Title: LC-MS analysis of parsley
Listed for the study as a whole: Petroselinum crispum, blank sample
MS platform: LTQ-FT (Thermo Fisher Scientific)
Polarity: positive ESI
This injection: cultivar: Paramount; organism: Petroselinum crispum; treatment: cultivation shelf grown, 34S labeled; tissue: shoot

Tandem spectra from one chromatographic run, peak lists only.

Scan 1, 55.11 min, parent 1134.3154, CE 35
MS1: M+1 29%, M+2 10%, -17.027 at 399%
412.3719 = 22 / 418.0945 = 44 / 586.7443 = 49 / 632.4838 = 34 / 824.5535 = 29
971.4166 = 29 / 1010.9429 = 100 / 1049.9386 = 24 / 1115.7889 = 27

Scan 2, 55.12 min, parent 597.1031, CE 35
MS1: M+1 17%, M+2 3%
302.2466 = 4 / 389.1511 = 6 / 433.1788 = 31 / 511.2586 = 13 / 553.1517 = 100
578.2395 = 3 / 579.1541 = 3

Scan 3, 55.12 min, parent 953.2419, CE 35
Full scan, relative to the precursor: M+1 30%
271.1674 = 33 / 272.1671 = 19 / 380.3223 = 2 / 433.2724 = 6 / 434.1840 = 9
475.0809 = 2 / 502.2642 = 3 / 519.1830 = 90 / 520.2382 = 100 / 521.0688 = 3
643.4562 = 2 / 659.9748 = 3 / 686.3533 = 4 / 703.3440 = 5 / 704.3586 = 11
916.5737 = 3 / 934.2197 = 19

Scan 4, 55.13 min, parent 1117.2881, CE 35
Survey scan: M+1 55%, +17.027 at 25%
467.4892 = 16 / 519.4065 = 16 / 589.3715 = 19 / 599.3513 = 18 / 613.1263 = 39
618.3767 = 100 / 672.4106 = 19 / 713.3190 = 18 / 742.3210 = 20 / 776.0671 = 18
846.3101 = 41 / 924.2473 = 28 / 932.5602 = 17 / 942.2977 = 25 / 1007.0774 = 60
1039.9933 = 21 / 1059.7462 = 33 / 1100.3881 = 19

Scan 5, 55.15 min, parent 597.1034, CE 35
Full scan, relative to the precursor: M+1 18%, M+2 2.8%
302.3218 = 4 / 389.1744 = 6 / 433.0910 = 27 / 511.1888 = 12 / 553.1609 = 100
578.2747 = 3 / 579.4379 = 4

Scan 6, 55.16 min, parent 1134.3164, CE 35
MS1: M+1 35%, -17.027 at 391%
388.4537 = 41 / 603.1889 = 100 / 625.0980 = 87 / 825.2516 = 30 / 959.2628 = 30
993.6458 = 96 / 1048.6675 = 52 / 1092.1587 = 45 / 1115.3054 = 45

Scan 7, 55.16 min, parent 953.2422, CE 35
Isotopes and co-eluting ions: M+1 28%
271.0948 = 40 / 272.0670 = 24 / 313.1376 = 3 / 314.2299 = 3 / 433.3979 = 9
475.1812 = 2 / 519.1391 = 100 / 520.2101 = 91 / 521.1265 = 5 / 686.3825 = 8
704.4903 = 7 / 772.6293 = 2 / 790.4224 = 2 / 916.3796 = 3 / 934.4604 = 18
935.3462 = 3

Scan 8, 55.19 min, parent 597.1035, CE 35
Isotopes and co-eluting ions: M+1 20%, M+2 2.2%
302.2616 = 5 / 389.1744 = 6 / 433.1024 = 30 / 511.1670 = 21 / 553.2364 = 100
578.2936 = 4 / 579.2197 = 5

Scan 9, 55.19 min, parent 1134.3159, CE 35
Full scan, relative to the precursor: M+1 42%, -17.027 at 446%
427.3420 = 18 / 587.5399 = 32 / 603.1890 = 100 / 604.3651 = 22 / 752.4478 = 27
801.8406 = 27 / 953.4999 = 18 / 1047.6199 = 25 / 1050.6570 = 40

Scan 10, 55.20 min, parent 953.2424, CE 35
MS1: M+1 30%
271.1396 = 28 / 272.0610 = 6 / 476.2222 = 3 / 519.1669 = 53 / 520.2271 = 100
685.5339 = 2 / 686.4806 = 7 / 704.3495 = 5 / 772.5986 = 4 / 790.5255 = 5
908.7101 = 2 / 934.2906 = 18 / 935.2495 = 4

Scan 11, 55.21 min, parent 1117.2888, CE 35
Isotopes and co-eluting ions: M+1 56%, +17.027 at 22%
379.1586 = 47 / 500.0984 = 67 / 570.4355 = 32 / 598.5583 = 24 / 599.2435 = 57
600.4370 = 50 / 617.3203 = 100 / 618.3758 = 72 / 619.6620 = 46 / 678.9673 = 32
871.3157 = 39 / 1061.0344 = 50 / 1074.7856 = 46 / 1082.4440 = 54 / 1092.5193 = 45
1100.4139 = 84

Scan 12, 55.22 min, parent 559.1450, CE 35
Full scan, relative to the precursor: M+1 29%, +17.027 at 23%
219.9005 = 2 / 321.3939 = 2 / 395.1022 = 100 / 429.8296 = 5 / 455.2584 = 9
477.8287 = 3 / 493.8146 = 2 / 496.3975 = 3 / 531.4984 = 5 / 540.4344 = 7
541.3087 = 18

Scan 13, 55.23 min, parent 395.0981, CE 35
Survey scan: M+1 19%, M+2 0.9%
119.0089 = 4 / 126.9861 = 3 / 146.9188 = 100 / 165.0001 = 5 / 231.0853 = 3
291.0876 = 12 / 377.1393 = 12

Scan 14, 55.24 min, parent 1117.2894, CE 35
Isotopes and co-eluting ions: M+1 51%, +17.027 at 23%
459.0104 = 23 / 560.5320 = 17 / 572.7858 = 18 / 586.1938 = 33 / 617.2928 = 100
618.3118 = 51 / 619.3820 = 50 / 681.0189 = 24 / 716.2748 = 15 / 761.5512 = 17
1040.3894 = 14 / 1083.2461 = 14 / 1088.5109 = 14 / 1100.3530 = 30

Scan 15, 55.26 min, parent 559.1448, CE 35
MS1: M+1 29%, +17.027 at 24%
231.0004 = 3 / 290.7672 = 3 / 370.2930 = 3 / 395.2537 = 100 / 419.1307 = 3
454.0728 = 2 / 455.1763 = 11 / 457.1613 = 2 / 495.7813 = 5 / 502.2941 = 3
508.5703 = 4 / 513.3638 = 4 / 540.1642 = 5 / 541.2928 = 21

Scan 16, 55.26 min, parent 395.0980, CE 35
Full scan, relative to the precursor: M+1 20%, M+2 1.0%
118.9329 = 5 / 126.9177 = 3 / 146.8997 = 100 / 164.9764 = 6 / 231.0559 = 3
291.1421 = 12 / 377.1144 = 12

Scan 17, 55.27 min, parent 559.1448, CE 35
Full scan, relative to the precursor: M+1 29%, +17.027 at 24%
273.2483 = 6 / 291.3289 = 5 / 293.1047 = 15 / 311.0748 = 15 / 335.1337 = 6
359.3493 = 6 / 395.2695 = 100 / 398.4079 = 9 / 406.4855 = 6 / 431.2071 = 15
439.2932 = 6 / 442.0439 = 6 / 448.5425 = 6 / 455.2300 = 30 / 512.8454 = 11
515.2755 = 13 / 516.5184 = 9 / 523.3597 = 9 / 528.0092 = 8 / 529.1611 = 8
541.2664 = 75 / 542.3558 = 35

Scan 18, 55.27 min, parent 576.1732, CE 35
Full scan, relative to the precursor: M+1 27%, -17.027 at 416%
395.1631 = 100 / 557.8166 = 15 / 558.6667 = 64

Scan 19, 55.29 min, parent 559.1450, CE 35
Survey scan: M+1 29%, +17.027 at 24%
273.2274 = 3 / 291.1426 = 2 / 310.6937 = 3 / 311.3046 = 2 / 369.3975 = 2
377.1245 = 3 / 385.1284 = 4 / 395.1793 = 100 / 426.3395 = 3 / 455.2419 = 9
468.0641 = 4 / 481.4850 = 2 / 499.5762 = 3 / 512.8954 = 2 / 515.3270 = 10
524.4249 = 2 / 540.3423 = 11 / 541.2024 = 34

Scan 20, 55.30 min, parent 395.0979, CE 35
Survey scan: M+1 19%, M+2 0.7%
119.0165 = 5 / 126.8738 = 3 / 146.9306 = 100 / 164.9496 = 5 / 231.0271 = 3
291.1011 = 13 / 377.1094 = 13

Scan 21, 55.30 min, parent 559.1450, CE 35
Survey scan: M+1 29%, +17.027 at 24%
233.8833 = 13 / 293.3115 = 24 / 299.1777 = 10 / 305.0604 = 10 / 310.1217 = 18
310.9099 = 7 / 391.2313 = 10 / 395.1159 = 100 / 427.6907 = 8 / 455.1089 = 40
455.7371 = 8 / 459.2408 = 16 / 462.7285 = 8 / 471.4415 = 13 / 487.4111 = 10
515.4328 = 34 / 523.1212 = 9 / 529.2086 = 8 / 532.9367 = 20 / 535.5212 = 13
541.2173 = 65 / 542.3498 = 52

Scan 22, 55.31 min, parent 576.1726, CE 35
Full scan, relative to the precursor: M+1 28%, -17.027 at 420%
395.0991 = 100 / 557.5283 = 6 / 558.6381 = 70

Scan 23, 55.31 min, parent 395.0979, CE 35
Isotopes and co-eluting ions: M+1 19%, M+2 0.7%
119.0135 = 4 / 127.0295 = 3 / 146.9496 = 100 / 148.0562 = 7 / 164.9548 = 4
291.0841 = 12 / 377.1618 = 12

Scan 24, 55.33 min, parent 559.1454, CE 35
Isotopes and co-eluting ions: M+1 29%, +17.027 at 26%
201.1276 = 25 / 266.2954 = 22 / 293.1368 = 23 / 354.2278 = 22 / 369.1614 = 42
378.8705 = 25 / 394.2931 = 25 / 395.0607 = 20 / 396.6624 = 20 / 431.2288 = 47
434.7147 = 32 / 468.3304 = 43 / 476.9963 = 32 / 481.9871 = 24 / 488.3199 = 22
515.4147 = 77 / 523.4979 = 23 / 524.4047 = 20 / 531.3697 = 32 / 541.4113 = 100
542.2926 = 79 / 550.7025 = 80

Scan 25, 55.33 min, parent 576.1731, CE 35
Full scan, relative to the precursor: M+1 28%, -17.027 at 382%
395.1419 = 100 / 557.4764 = 9 / 558.5880 = 70

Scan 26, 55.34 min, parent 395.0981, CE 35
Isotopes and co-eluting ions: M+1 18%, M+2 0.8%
118.9189 = 5 / 126.8984 = 3 / 146.9450 = 100 / 147.9627 = 16 / 164.9572 = 4
231.0253 = 2 / 291.1033 = 12 / 292.2318 = 4 / 377.1558 = 12 / 378.2315 = 4

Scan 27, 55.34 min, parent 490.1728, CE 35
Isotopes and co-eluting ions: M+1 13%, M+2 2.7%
271.1608 = 10 / 272.1858 = 11 / 343.3038 = 100 / 361.0725 = 2 / 472.2815 = 8

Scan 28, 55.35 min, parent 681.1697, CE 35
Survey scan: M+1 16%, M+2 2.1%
286.1650 = 12 / 301.1060 = 100 / 463.1822 = 4 / 505.2201 = 3 / 549.2091 = 52
595.0677 = 8 / 662.3216 = 4 / 663.2220 = 3

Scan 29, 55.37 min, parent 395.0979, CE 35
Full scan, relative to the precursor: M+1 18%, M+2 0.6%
118.9787 = 4 / 126.9901 = 3 / 146.9285 = 100 / 147.9526 = 16 / 165.0357 = 4
231.1223 = 2 / 291.0647 = 11 / 292.1149 = 4 / 377.1585 = 11 / 378.1793 = 5

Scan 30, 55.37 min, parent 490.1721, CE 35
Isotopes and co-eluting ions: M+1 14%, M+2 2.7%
271.1229 = 9 / 272.1949 = 13 / 343.1884 = 100 / 361.2120 = 2 / 369.1124 = 3
397.2237 = 2 / 472.3996 = 8

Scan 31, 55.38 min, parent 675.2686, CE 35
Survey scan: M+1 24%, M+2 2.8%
492.2592 = 8 / 625.3364 = 4 / 639.4005 = 7 / 643.2310 = 4 / 657.3259 = 100

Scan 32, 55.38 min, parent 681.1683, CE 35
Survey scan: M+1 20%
258.1411 = 3 / 286.1381 = 11 / 301.1010 = 100 / 463.1385 = 4 / 505.2041 = 4
549.1548 = 52 / 595.1126 = 7 / 662.3195 = 4 / 663.2244 = 3

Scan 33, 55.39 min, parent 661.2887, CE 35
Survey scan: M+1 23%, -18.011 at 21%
357.2493 = 3 / 371.1829 = 3 / 419.4457 = 2 / 460.4539 = 2 / 504.3033 = 12
506.3586 = 7 / 508.2281 = 3 / 520.3551 = 2 / 522.3527 = 13 / 527.2636 = 3
531.1975 = 4 / 538.2795 = 26 / 573.5408 = 3 / 585.3248 = 4 / 611.3664 = 13
617.2574 = 5 / 625.5250 = 6 / 628.4452 = 12 / 629.3704 = 46 / 642.6197 = 23
643.4399 = 100 / 652.3638 = 3

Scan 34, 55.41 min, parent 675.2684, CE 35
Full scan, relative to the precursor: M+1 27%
492.3518 = 9 / 625.3552 = 4 / 639.3985 = 6 / 643.2910 = 5 / 657.3309 = 100

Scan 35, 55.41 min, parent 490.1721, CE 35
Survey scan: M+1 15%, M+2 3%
271.1176 = 7 / 272.1694 = 11 / 343.2299 = 100 / 361.0865 = 5 / 369.1505 = 3
397.1909 = 2 / 472.3129 = 12

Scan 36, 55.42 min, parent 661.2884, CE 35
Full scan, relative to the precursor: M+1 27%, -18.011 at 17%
323.1124 = 3 / 355.2225 = 5 / 468.4885 = 2 / 490.3107 = 2 / 504.2763 = 10
508.4764 = 5 / 521.3193 = 2 / 522.3763 = 13 / 531.2508 = 4 / 537.4445 = 5
538.3701 = 26 / 594.2181 = 2 / 611.2620 = 11 / 617.3381 = 10 / 625.3548 = 3
627.3428 = 3 / 628.4153 = 14 / 629.3173 = 59 / 630.9163 = 4 / 642.6462 = 12
643.2730 = 100 / 651.6463 = 3

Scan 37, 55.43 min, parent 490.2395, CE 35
271.1952 = 6 / 272.1301 = 10 / 343.2929 = 100 / 361.2048 = 6 / 369.1398 = 3
397.0381 = 2 / 472.2848 = 10

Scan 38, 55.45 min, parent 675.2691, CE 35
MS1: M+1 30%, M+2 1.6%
492.2873 = 8 / 625.3067 = 4 / 639.3907 = 6 / 643.2094 = 5 / 657.3217 = 100

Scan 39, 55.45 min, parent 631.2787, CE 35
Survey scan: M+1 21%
299.2483 = 4 / 434.2899 = 3 / 464.3651 = 11 / 586.7766 = 6 / 587.4051 = 62
595.3463 = 2 / 613.2642 = 100

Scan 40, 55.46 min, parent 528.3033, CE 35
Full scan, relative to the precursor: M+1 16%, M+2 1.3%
227.1519 = 15 / 343.1182 = 19 / 380.1398 = 13 / 407.4204 = 18 / 426.5134 = 20
439.2421 = 15 / 451.1796 = 18 / 469.3688 = 16 / 473.6827 = 37 / 493.1273 = 20
496.6645 = 33 / 500.2967 = 16 / 510.3552 = 100 / 510.9933 = 32

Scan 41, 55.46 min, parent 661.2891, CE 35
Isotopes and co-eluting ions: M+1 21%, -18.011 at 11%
497.1722 = 3 / 504.2739 = 7 / 508.4006 = 4 / 522.3605 = 6 / 538.2530 = 22
611.2922 = 12 / 617.3731 = 8 / 628.4044 = 12 / 629.3697 = 39 / 632.3400 = 3
643.2308 = 100 / 644.3080 = 2

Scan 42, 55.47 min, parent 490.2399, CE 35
271.2004 = 3 / 272.1704 = 5 / 343.2186 = 100 / 361.1653 = 5 / 369.0957 = 3
472.3512 = 10

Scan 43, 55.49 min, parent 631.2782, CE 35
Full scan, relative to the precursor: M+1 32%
299.2116 = 4 / 434.4020 = 3 / 464.2919 = 10 / 490.1776 = 2 / 587.2588 = 62
613.2989 = 100

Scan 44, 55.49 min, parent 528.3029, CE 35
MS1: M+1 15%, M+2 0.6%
232.0768 = 12 / 242.0158 = 12 / 291.3335 = 9 / 305.7794 = 18 / 347.2924 = 20
363.9839 = 9 / 380.1009 = 10 / 381.2804 = 26 / 381.9832 = 16 / 393.0905 = 10
403.2870 = 12 / 454.3257 = 10 / 483.3693 = 10 / 484.5529 = 24 / 491.1577 = 18
492.3730 = 9 / 495.9330 = 17 / 498.0909 = 42 / 499.7436 = 11 / 510.2455 = 100

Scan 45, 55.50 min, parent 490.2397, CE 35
272.1997 = 6 / 343.2081 = 100 / 361.1984 = 6 / 369.2049 = 3 / 397.2404 = 3
472.3269 = 15

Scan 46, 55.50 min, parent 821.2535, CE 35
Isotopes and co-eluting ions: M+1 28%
271.0934 = 81 / 433.1525 = 9 / 475.1617 = 3 / 519.1609 = 100 / 573.3470 = 6
802.4850 = 3 / 803.3215 = 4

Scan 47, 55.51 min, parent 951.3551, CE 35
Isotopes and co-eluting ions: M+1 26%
271.0923 = 44 / 379.3460 = 4 / 475.3480 = 2 / 519.1911 = 100 / 550.9337 = 2
641.3495 = 2 / 654.7422 = 2 / 664.6744 = 3 / 667.6276 = 2 / 685.4460 = 7
703.4001 = 11 / 732.3726 = 3 / 751.6880 = 3 / 770.0865 = 3 / 789.5683 = 2
870.2253 = 3 / 907.5981 = 3 / 914.6320 = 2 / 915.3079 = 4 / 919.5064 = 2
932.5224 = 3 / 933.3764 = 6

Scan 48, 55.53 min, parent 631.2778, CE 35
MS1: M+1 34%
299.2555 = 4 / 434.3479 = 2 / 464.2993 = 11 / 490.3553 = 3 / 587.2683 = 63
595.3389 = 2 / 613.2903 = 100

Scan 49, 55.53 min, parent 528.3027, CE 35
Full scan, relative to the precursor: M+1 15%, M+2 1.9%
280.2028 = 14 / 298.1038 = 9 / 345.1917 = 16 / 364.2273 = 6 / 366.2116 = 11
381.2088 = 12 / 382.0437 = 11 / 394.4484 = 9 / 414.3773 = 12 / 429.2232 = 7
439.1957 = 7 / 440.9731 = 6 / 449.2086 = 7 / 453.1060 = 6 / 456.2186 = 10
478.2311 = 7 / 499.8378 = 11 / 510.1818 = 100 / 519.2414 = 12

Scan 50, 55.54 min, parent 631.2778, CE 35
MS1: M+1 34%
299.2063 = 3 / 435.3713 = 2 / 464.2944 = 6 / 465.3171 = 9 / 587.2867 = 30
588.3015 = 60 / 596.2914 = 3 / 613.2770 = 46 / 614.3524 = 100

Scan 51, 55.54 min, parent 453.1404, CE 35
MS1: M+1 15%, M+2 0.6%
146.9925 = 100 / 165.0312 = 4 / 187.0487 = 3 / 271.1707 = 13 / 288.9941 = 3
291.1348 = 48 / 309.2536 = 7 / 351.1454 = 14 / 409.4352 = 5 / 417.2866 = 7
425.5233 = 4 / 435.2794 = 25

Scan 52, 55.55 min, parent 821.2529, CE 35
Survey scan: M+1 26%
271.0703 = 86 / 433.1741 = 9 / 501.1893 = 3 / 519.2029 = 100 / 555.4310 = 2
573.3426 = 8 / 788.1271 = 4 / 803.2798 = 5

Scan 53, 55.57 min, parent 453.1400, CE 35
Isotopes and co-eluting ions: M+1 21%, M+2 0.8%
146.9983 = 100 / 164.9893 = 2 / 187.0647 = 4 / 231.2230 = 4 / 253.1326 = 2
255.1116 = 3 / 271.0996 = 10 / 291.1252 = 61 / 309.1681 = 9 / 351.1283 = 11
417.1730 = 6 / 435.1392 = 23

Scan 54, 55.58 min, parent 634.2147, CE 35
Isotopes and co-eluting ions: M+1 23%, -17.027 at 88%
269.1544 = 6 / 301.1794 = 3 / 313.1799 = 13 / 314.1979 = 3 / 315.1927 = 14
331.1708 = 37 / 332.2825 = 8 / 452.9976 = 6 / 465.2593 = 3 / 466.3719 = 3
587.3742 = 3 / 588.6019 = 7 / 589.3026 = 38 / 590.0723 = 4 / 597.4386 = 2
598.4974 = 2 / 601.3514 = 4 / 605.2498 = 3 / 613.4373 = 2 / 615.2542 = 100
616.3198 = 32

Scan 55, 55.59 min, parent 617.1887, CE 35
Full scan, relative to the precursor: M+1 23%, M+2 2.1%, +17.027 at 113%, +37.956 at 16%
290.0492 = 4 / 303.3309 = 5 / 326.9078 = 3 / 350.3494 = 3 / 368.3436 = 4
412.7399 = 3 / 452.2911 = 4 / 464.4755 = 5 / 488.2657 = 3 / 526.4789 = 3
534.9527 = 5 / 543.3885 = 3 / 553.5208 = 4 / 555.4422 = 4 / 571.5099 = 7
572.4747 = 24 / 573.3643 = 20 / 581.5681 = 5 / 597.1525 = 4 / 598.5869 = 48
599.4613 = 100 / 601.3783 = 3

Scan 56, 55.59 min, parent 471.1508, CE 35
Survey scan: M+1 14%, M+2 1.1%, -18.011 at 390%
273.3037 = 11 / 290.8539 = 10 / 302.8038 = 10 / 329.1813 = 13 / 330.3973 = 13
346.2123 = 31 / 354.9626 = 16 / 391.4822 = 21 / 396.0294 = 13 / 427.0768 = 24
429.3719 = 17 / 452.4477 = 100 / 453.3307 = 96 / 454.4218 = 19

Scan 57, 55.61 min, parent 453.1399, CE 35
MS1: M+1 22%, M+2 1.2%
146.9272 = 100 / 165.0221 = 4 / 231.0531 = 3 / 255.1776 = 4 / 271.1116 = 10
289.0238 = 5 / 291.0775 = 71 / 309.0767 = 16 / 351.1664 = 12 / 399.2073 = 2
417.2157 = 4 / 435.1613 = 16

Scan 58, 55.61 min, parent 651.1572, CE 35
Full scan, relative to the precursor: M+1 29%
271.0768 = 100 / 433.2039 = 5 / 475.1700 = 4 / 519.1692 = 64 / 565.1762 = 7

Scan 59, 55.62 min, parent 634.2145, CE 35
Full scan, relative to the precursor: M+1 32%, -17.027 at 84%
242.0359 = 3 / 269.1550 = 9 / 287.2974 = 7 / 295.2721 = 3 / 301.2358 = 3
313.2121 = 21 / 314.1070 = 4 / 315.2625 = 18 / 316.2698 = 5 / 317.2549 = 2
331.1635 = 57 / 332.1649 = 9 / 452.7026 = 7 / 466.3773 = 3 / 588.6635 = 11
589.3471 = 41 / 590.4175 = 6 / 597.2930 = 5 / 601.4587 = 4 / 613.3550 = 4
615.2625 = 100 / 616.3970 = 33

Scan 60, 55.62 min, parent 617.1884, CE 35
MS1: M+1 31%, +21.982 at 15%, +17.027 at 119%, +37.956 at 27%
245.1235 = 2 / 301.2206 = 5 / 384.4641 = 2 / 454.3911 = 3 / 464.3127 = 10
506.2851 = 2 / 511.5927 = 2 / 527.4533 = 2 / 543.4113 = 3 / 553.5679 = 2
554.8550 = 3 / 559.2692 = 3 / 569.4080 = 4 / 572.5989 = 19 / 573.5051 = 14
581.5272 = 6 / 582.1498 = 2 / 585.3953 = 4 / 598.5995 = 41 / 599.4147 = 100

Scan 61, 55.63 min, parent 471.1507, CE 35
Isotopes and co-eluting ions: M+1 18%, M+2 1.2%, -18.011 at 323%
249.0184 = 6 / 271.0817 = 13 / 298.1788 = 6 / 314.1110 = 10 / 321.2498 = 6
332.2779 = 6 / 345.4183 = 8 / 362.1814 = 12 / 386.8238 = 6 / 389.1231 = 26
424.1098 = 7 / 425.4661 = 24 / 427.4140 = 5 / 428.1466 = 5 / 435.3410 = 27
441.2708 = 7 / 443.1844 = 10 / 452.2724 = 49 / 453.2547 = 100 / 455.2130 = 16

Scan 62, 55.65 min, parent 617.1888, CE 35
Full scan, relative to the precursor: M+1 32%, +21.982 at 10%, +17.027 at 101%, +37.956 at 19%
301.0081 = 4 / 464.3380 = 7 / 470.5148 = 3 / 531.0292 = 7 / 537.1909 = 4
542.2095 = 2 / 554.4870 = 3 / 564.6740 = 3 / 571.7324 = 4 / 572.4987 = 13
573.4539 = 7 / 574.4050 = 2 / 581.3331 = 11 / 585.4291 = 9 / 589.4040 = 4
598.4855 = 40 / 599.4695 = 100 / 607.8002 = 4

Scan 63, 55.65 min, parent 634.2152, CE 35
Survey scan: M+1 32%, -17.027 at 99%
269.1923 = 10 / 270.2035 = 3 / 287.1469 = 5 / 295.2130 = 3 / 301.2086 = 2
313.1412 = 27 / 314.1904 = 3 / 315.2611 = 19 / 316.2368 = 6 / 317.2575 = 3
331.1179 = 64 / 332.1962 = 9 / 453.1490 = 7 / 465.2858 = 3 / 589.3419 = 32
590.4312 = 5 / 597.4333 = 3 / 600.7581 = 2 / 605.5114 = 3 / 615.2738 = 100
616.3386 = 26
